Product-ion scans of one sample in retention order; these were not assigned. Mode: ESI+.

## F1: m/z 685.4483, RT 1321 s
{654.4321;2, 683.4385;2, 685.4492;100}

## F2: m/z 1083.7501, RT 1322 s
{636.4230;7, 771.5257;4, 1081.7329;21, 1083.7507;100}

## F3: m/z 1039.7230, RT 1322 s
{90.9768;3, 636.4222;9, 1037.7106;18, 1039.7251;100}

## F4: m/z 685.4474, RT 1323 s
{684.4414;23, 684.9425;19, 685.4492;100}

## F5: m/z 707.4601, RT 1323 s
{636.4257;2, 637.4269;25, 638.4222;9, 707.4620;100}

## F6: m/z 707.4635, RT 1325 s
{397.2189;3, 637.4262;21, 638.4266;8, 639.4251;3, 707.4618;100}

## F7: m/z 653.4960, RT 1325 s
{321.1115;6, 619.4097;5, 651.4355;11, 651.9387;10, 653.4948;100}

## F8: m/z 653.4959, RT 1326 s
{321.1114;7, 651.4351;12, 651.9379;6, 653.4963;100}

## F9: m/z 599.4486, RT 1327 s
{226.9528;5, 597.3914;8, 597.8985;5, 599.4492;100}

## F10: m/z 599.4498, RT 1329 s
{158.9641;4, 226.9525;8, 596.8940;4, 597.3965;8, 597.8965;10, 599.4485;100}

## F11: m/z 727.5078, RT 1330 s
{662.4367;6, 727.5078;100}

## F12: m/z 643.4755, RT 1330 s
{610.4034;5, 640.9161;19, 641.4197;36, 641.9247;30, 643.4755;100}

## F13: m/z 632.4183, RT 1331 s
{90.9764;26, 158.9642;5, 226.9515;35, 294.9384;6, 362.9259;10, 632.4172;100}

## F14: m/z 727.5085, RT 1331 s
{662.4363;5, 727.5076;100}

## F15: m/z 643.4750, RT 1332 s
{610.9047;4, 640.9164;12, 641.4227;26, 641.9236;22, 643.4754;100}

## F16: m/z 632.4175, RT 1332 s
{90.9768;15, 158.9640;4, 226.9515;42, 362.9267;12, 430.9145;4, 630.4211;4, 632.4183;100}

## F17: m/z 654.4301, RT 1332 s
{651.9396;3, 654.4310;100}

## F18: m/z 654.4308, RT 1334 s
{651.9370;4, 652.4000;3, 654.4314;100}

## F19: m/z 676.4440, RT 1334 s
{226.9515;5, 607.3939;4, 636.4232;39, 637.4260;16, 642.4252;5, 642.9323;4, 676.4435;100}

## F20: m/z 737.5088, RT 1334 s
{90.9762;4, 226.9512;7, 735.4929;4, 735.5340;16, 737.5096;100}

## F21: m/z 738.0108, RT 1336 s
{90.9766;4, 226.9523;8, 735.4750;4, 735.5303;13, 736.0321;13, 738.0116;100}

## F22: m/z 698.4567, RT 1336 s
{226.9503;5, 664.4445;5, 698.4571;100}

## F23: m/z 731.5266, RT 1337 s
{226.9513;3, 662.4377;7, 698.4555;4, 698.9547;4, 728.9669;10, 729.0157;3, 729.4728;12, 729.9731;8, 731.5264;100}

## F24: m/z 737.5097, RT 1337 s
{226.9522;4, 309.2810;3, 735.5343;13, 737.5094;100}

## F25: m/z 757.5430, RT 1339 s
{90.9768;4, 226.9513;3, 757.5419;100}

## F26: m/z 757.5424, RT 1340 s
{226.9515;3, 757.5422;100}

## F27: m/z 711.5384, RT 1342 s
{677.9505;5, 708.9723;15, 709.4757;7, 711.5363;100}

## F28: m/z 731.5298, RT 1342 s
{226.9509;4, 256.9621;3, 662.4383;5, 663.4455;4, 728.9663;3, 729.4703;7, 729.9730;4, 731.5276;100}

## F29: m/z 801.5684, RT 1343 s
{90.9771;4, 226.9512;5, 256.9613;2, 801.5692;100}

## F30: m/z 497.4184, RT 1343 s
{90.9765;17, 158.9640;16, 226.9516;40, 497.4175;100}

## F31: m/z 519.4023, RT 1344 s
{355.2841;4, 517.3709;15, 519.4012;100}

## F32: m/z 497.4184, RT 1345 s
{90.9763;11, 158.9638;11, 226.9518;31, 497.4183;100}

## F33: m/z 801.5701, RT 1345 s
{90.9763;3, 226.9523;5, 801.5682;100}

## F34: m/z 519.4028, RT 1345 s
{355.2848;4, 517.3693;24, 519.4023;100}

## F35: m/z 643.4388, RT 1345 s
{611.4109;4, 641.4210;8, 641.9258;7, 643.4382;100}

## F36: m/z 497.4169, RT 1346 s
{90.9767;14, 158.9643;14, 226.9519;41, 227.9556;2, 497.4174;100}

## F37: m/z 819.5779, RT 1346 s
{818.5381;3, 819.5806;100}

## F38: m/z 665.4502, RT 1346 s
{90.9764;3, 226.9518;4, 256.9620;3, 633.4243;7, 633.9232;3, 662.9273;3, 663.4392;12, 663.4644;15, 663.9348;8, 665.4513;100}

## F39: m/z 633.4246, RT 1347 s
{90.9767;25, 158.9648;5, 226.9515;52, 294.9385;6, 362.9277;12, 396.2145;4, 430.9141;3, 631.4109;8, 631.9108;6, 633.4257;100}

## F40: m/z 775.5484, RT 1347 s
{226.9520;3, 637.4243;11, 638.4200;4, 773.0317;10, 773.5385;5, 775.5533;100}

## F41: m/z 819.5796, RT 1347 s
{819.5798;100}

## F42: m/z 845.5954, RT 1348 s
{226.9519;4, 643.4294;4, 845.5951;100}

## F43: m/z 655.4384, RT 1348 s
{620.4210;3, 653.4260;5, 653.9254;3, 655.4387;100}

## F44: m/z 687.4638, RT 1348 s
{654.9351;4, 655.4384;8, 655.9399;6, 684.9363;4, 685.4456;9, 685.9470;7, 687.4643;100}

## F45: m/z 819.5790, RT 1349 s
{507.2808;1, 819.5794;100}

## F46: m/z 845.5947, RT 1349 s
{226.9506;3, 233.0756;3, 643.4269;2, 845.5947;100}

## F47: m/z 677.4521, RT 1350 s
{226.9511;3, 636.4234;23, 637.4259;8, 642.4304;4, 675.4365;9, 677.4514;100}

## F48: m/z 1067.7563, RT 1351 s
{226.9516;2, 771.5199;2, 785.5001;2, 843.5446;2, 1065.7373;5, 1067.7576;100}

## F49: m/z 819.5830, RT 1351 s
{226.9512;1, 819.5802;100}

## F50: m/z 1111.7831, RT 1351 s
{90.9768;6, 158.9645;3, 226.9503;4, 362.9255;2, 430.9123;2, 566.8848;2, 636.4247;7, 637.4240;3, 772.3970;2, 815.5483;3, 816.5420;2, 829.5275;4, 830.5339;2, 887.5682;3, 888.5699;2, 1109.7632;3, 1111.7814;100}

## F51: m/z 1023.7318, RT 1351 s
{226.9525;2, 727.4919;2, 799.5197;2, 1021.7147;5, 1023.7321;100}

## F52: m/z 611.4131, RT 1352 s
{610.4053;6, 610.9049;4, 611.4133;100}

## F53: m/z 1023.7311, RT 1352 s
{90.9768;1, 226.9516;2, 799.5192;1, 1021.7145;4, 1023.7313;100}

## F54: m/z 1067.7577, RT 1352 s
{90.9771;1, 226.9526;1, 771.5225;2, 785.5005;2, 843.5456;2, 857.5569;1, 1065.7457;3, 1067.7562;100}

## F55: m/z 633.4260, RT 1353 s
{90.9765;9, 158.9636;2, 226.9516;21, 294.9388;2, 362.9272;5, 430.9135;1, 633.4257;100}

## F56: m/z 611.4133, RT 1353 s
{270.9772;1, 611.4119;100}

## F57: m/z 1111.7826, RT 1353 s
{90.9769;5, 158.9637;4, 226.9513;7, 396.2148;3, 498.9036;2, 636.4245;12, 637.4251;2, 772.3983;3, 815.5510;4, 816.5511;3, 829.5285;4, 887.5700;5, 1109.7645;3, 1111.7820;100}

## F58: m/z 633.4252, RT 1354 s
{90.9767;8, 158.9638;2, 226.9515;24, 294.9380;2, 362.9266;5, 396.2172;1, 430.9130;1, 633.4255;100}

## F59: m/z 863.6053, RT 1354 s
{226.9512;2, 863.6058;100}

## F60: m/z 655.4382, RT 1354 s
{653.4229;1, 655.4395;100}

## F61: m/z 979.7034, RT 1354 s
{226.9517;2, 637.4289;1, 977.6924;3, 979.7051;100}

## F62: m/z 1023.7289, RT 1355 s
{90.9768;2, 226.9517;3, 1021.7149;4, 1023.7307;100}

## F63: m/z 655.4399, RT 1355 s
{226.9532;1, 309.2784;1, 653.4321;1, 655.4387;100}

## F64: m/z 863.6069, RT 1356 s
{90.9762;1, 226.9532;1, 551.3019;2, 863.6062;100}

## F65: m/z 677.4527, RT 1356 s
{636.4240;4, 637.4257;2, 642.4323;1, 642.9335;1, 677.4519;100}

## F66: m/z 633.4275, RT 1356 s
{90.9766;9, 158.9639;2, 226.9512;21, 294.9388;2, 362.9261;5, 430.9156;3, 599.4105;1, 599.9161;1, 630.9308;1, 633.4258;100}

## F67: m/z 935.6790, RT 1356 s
{226.9514;2, 933.6519;6, 935.6781;100}

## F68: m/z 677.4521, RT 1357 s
{226.9518;1, 270.9777;1, 309.2809;1, 636.4246;3, 637.4241;1, 643.4376;1, 643.9438;1, 677.4524;100}

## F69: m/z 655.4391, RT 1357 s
{621.4248;1, 621.9306;1, 655.4390;100}

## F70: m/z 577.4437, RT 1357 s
{575.4121;21, 577.4439;100}

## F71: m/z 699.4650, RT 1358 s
{90.9768;8, 158.9641;2, 226.9521;9, 294.9391;2, 362.9272;4, 430.9156;2, 633.4259;2, 664.4409;2, 699.4648;100}

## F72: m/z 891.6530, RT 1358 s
{90.9767;5, 226.9521;6, 889.6226;35, 891.6523;100}

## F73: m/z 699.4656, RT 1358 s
{90.9766;5, 158.9643;2, 226.9520;9, 294.9385;1, 362.9278;4, 430.9148;2, 699.4656;100}

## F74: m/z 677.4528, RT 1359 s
{226.9520;1, 309.2817;1, 636.4239;3, 637.4276;1, 643.4404;2, 643.9409;1, 677.4523;100}

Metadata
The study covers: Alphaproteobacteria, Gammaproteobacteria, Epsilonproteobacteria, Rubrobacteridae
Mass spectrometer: maXis
Extract: acetone extract of biomass
Material: bacterial cells
Method: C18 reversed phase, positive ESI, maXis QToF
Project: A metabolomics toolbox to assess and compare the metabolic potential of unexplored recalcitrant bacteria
